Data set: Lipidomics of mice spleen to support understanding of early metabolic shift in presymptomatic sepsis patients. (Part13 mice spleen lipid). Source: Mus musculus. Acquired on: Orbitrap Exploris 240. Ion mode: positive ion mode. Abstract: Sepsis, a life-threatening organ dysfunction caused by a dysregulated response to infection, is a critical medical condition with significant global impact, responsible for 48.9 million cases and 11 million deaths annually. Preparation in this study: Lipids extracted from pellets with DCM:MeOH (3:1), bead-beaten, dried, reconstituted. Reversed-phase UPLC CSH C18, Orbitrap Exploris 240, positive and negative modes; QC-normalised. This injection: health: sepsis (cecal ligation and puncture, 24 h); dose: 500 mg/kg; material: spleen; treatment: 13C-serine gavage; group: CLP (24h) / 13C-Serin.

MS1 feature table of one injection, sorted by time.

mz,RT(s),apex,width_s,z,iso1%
832.293,571,3.4e5,8,-,-
959.276,571,3.2e5,10,-,-
801.161,571,1.3e6,9,1,77
845.292,571,7.0e5,8,-,-
909.231,571,4.0e5,10,-,-
886.633,571,3.9e5,6,-,-
570.457,571,3.2e5,10,-,-
1075.290,571,3.1e5,12,1,90
283.175,571,2.8e5,35,-,-
281.051,571,2.7e5,5,-,-
874.343,572,2.6e6,8,1,76
860.329,572,1.7e6,8,1,83
864.266,572,1.3e6,8,-,-
819.178,572,1.1e6,8,1,82
859.306,572,6.1e5,9,-,-
931.198,572,5.8e5,10,-,-
359.029,572,4.2e5,8,-,-
690.263,572,3.7e5,7,-,-
955.283,573,2.0e6,11,1,89
968.295,573,1.1e6,11,1,86
742.196,573,1.1e6,8,-,-
839.211,573,6.9e5,10,1,65
820.199,573,6.0e5,6,1,41
932.202,573,5.9e5,10,-,-
798.599,573,5.6e5,10,-,-
803.257,573,3.3e5,3,-,-
983.313,573,2.8e6,10,1,87
891.212,573,2.0e6,12,1,83
741.194,573,1.4e6,9,-,-
743.194,573,9.7e5,9,-,-
783.638,573,8.5e5,11,1,58
917.116,573,7.1e5,9,-,-
299.062,573,7.0e5,10,1,24
948.178,573,6.2e5,10,1,89
933.202,573,6.1e5,12,1,57
947.181,573,6.0e5,9,-,-
820.380,573,5.8e5,9,-,-
910.225,573,4.2e5,14,-,-
445.120,573,3.4e5,12,-,-
901.184,573,3.0e5,6,-,-
274.274,573,2.9e5,62,-,-
982.312,574,2.6e6,11,-,-
752.559,574,2.4e6,15,-,-
899.183,574,2.1e6,10,-,-
915.117,574,8.8e5,8,-,-
958.278,574,5.4e5,14,-,-
878.339,574,4.0e5,9,-,-
894.300,575,2.8e5,7,-,-
762.549,575,8.1e5,11,1,42
918.115,575,4.1e5,8,1,62
972.292,575,3.0e5,6,-,-
1000.268,576,1.5e6,9,1,86
936.305,576,5.6e5,7,1,85
1046.203,577,1.3e6,12,1,72
1100.267,577,5.2e5,10,1,100
753.562,577,1.1e6,14,1,38
1030.171,578,6.3e5,8,1,59
1044.203,578,1.3e6,12,1,90
1028.172,578,5.6e5,9,1,97
1056.331,578,3.9e5,7,1,88
1072.231,578,3.0e5,9,1,87
862.633,579,1.1e6,13,1,56
596.574,580,4.4e5,6,-,-
611.609,580,2.9e6,8,1,42
732.590,581,1.1e6,12,1,48
1098.013,582,1.1e6,6,1,78
1134.200,582,5.1e5,10,1,66
597.595,582,4.3e5,9,1,48
576.475,582,2.0e6,8,1,39
1147.218,582,3.0e5,10,-,-
994.559,583,3.0e5,8,-,-
815.537,584,7.1e5,11,-,-
1370.096,584,5.0e5,5,1,101
779.576,584,4.1e5,12,-,-
812.529,584,2.9e5,5,-,-
894.555,584,6.8e5,12,1,67
836.515,584,2.9e5,10,-,-
917.558,584,2.8e5,10,-,-
1104.171,585,3.0e6,10,1,99
1161.234,585,1.1e6,8,1,83
647.458,585,5.8e5,8,1,63
1004.257,585,5.2e5,16,-,-
833.087,585,4.1e5,9,-,-
829.576,585,3.9e5,8,-,-
890.540,585,3.1e5,9,-,-
980.335,585,3.1e5,8,1,75
1005.246,585,2.9e5,5,-,-
969.570,585,2.7e5,10,-,-
848.556,586,3.0e6,8,1,54
770.606,586,2.2e6,9,-,-
1160.232,586,8.8e5,9,-,-
824.557,586,7.6e5,8,1,60
778.576,586,7.4e5,12,-,-
868.653,586,4.5e5,8,-,-
830.503,586,4.3e5,10,1,60
865.641,586,3.7e5,12,1,62
962.539,586,3.6e5,11,-,-
876.504,586,3.2e5,5,-,-
772.614,586,3.0e5,10,-,-
720.550,586,7.4e5,10,1,52
1132.201,586,5.1e5,10,1,111
821.049,586,3.8e5,6,-,-
202.653,586,3.5e5,8,-,-
821.590,586,3.0e5,5,2,114
814.612,587,1.5e6,9,1,18
814.535,587,1.4e6,10,-,-
900.571,587,5.0e5,8,-,-
883.689,587,4.1e5,9,1,67
810.445,587,2.9e5,8,-,-
924.271,588,3.6e6,11,1,89
808.584,588,3.3e6,10,1,49
771.609,588,9.0e5,11,-,-
424.778,588,5.1e5,10,-,-
929.267,588,3.8e5,10,-,-
482.493,588,3.1e5,10,-,-
810.521,588,1.1e6,10,1,53
892.544,588,3.7e5,10,-,-
892.283,589,1.5e6,10,1,54
858.598,589,6.8e5,8,-,-
881.160,589,5.2e5,8,-,-
869.653,589,4.4e5,10,-,-
966.561,589,3.6e5,8,-,-
874.573,589,2.8e5,6,-,-
862.251,590,3.0e5,9,1,85
228.105,590,2.8e5,74,-,-
890.282,591,2.3e6,9,1,77
877.160,591,1.5e6,12,1,88
899.140,591,1.5e6,8,-,-
902.137,591,1.1e6,9,-,-
920.202,591,8.7e5,9,-,-
896.301,591,3.6e5,6,-,-
859.603,591,3.3e5,9,1,39
916.117,592,3.6e6,8,1,88
908.201,592,4.0e5,8,1,88
895.072,592,3.9e5,6,-,-
896.070,592,3.7e5,7,-,-
1196.221,592,2.8e5,9,-,-
915.116,592,3.8e6,9,-,-
900.141,592,1.6e6,8,-,-
901.136,593,1.6e6,8,-,-
692.523,593,8.6e5,10,1,40
818.568,593,8.0e5,10,1,49
903.139,593,5.7e5,8,1,46
895.094,593,3.2e5,5,1,88
820.622,594,5.2e5,13,1,50
921.204,594,8.1e5,9,-,-
702.544,594,3.4e5,14,1,61
1072.233,595,8.5e5,11,1,83
815.214,595,1.4e6,9,1,70
1086.248,595,4.1e5,10,1,88
739.548,595,3.9e5,12,-,-
850.251,596,1.0e6,43,-,-
1100.266,597,7.5e5,11,1,99
852.250,597,7.1e5,14,1,49
809.654,597,5.5e5,11,-,-
1075.232,598,5.3e5,8,1,54
796.574,598,4.0e5,22,-,-
797.625,599,4.5e5,17,-,-
936.303,600,2.9e5,19,-,-
796.621,603,8.1e5,21,-,-
750.544,603,1.5e6,12,1,55
1058.311,603,9.3e5,11,1,106
1032.278,603,6.9e5,12,-,-
1002.247,604,1.2e6,11,1,95
760.238,605,1.5e6,11,1,70
733.623,605,3.6e5,11,1,46
1033.277,605,3.8e5,11,-,-
768.554,607,6.4e5,12,1,55
1045.292,607,4.6e5,13,1,66
1030.281,607,1.1e6,13,1,69
564.535,608,3.8e5,9,1,39
794.607,609,1.3e6,10,1,50
726.543,609,7.1e5,10,1,44
1026.283,609,2.5e6,10,-,-
748.586,609,1.9e6,12,1,45
991.186,609,9.1e5,7,1,57
989.186,609,5.6e5,8,-,-
586.520,609,2.7e5,8,1,35
808.583,610,2.7e6,11,1,53
1028.284,610,2.4e6,9,1,63
1005.167,610,2.2e6,9,1,88
1040.300,610,2.0e6,9,1,94
990.192,610,7.9e5,9,-,-
968.213,610,5.1e5,9,1,82
1025.261,610,3.1e5,9,-,-
824.557,611,5.1e5,9,1,46
1011.251,611,5.1e5,9,-,-
967.211,611,5.1e5,10,-,-
818.608,611,3.3e5,9,-,-
1027.285,611,2.3e6,9,-,-
870.553,611,4.6e5,11,1,56
786.524,612,4.5e5,10,1,64
1000.255,612,3.0e5,10,1,74
718.538,613,3.7e6,14,1,48
1010.252,613,3.2e5,8,-,-
834.599,613,3.2e5,19,1,64
537.395,616,5.3e5,8,-,-
815.626,616,2.8e5,16,-,-
532.439,617,3.7e5,9,1,38
1072.234,617,1.6e6,12,1,98
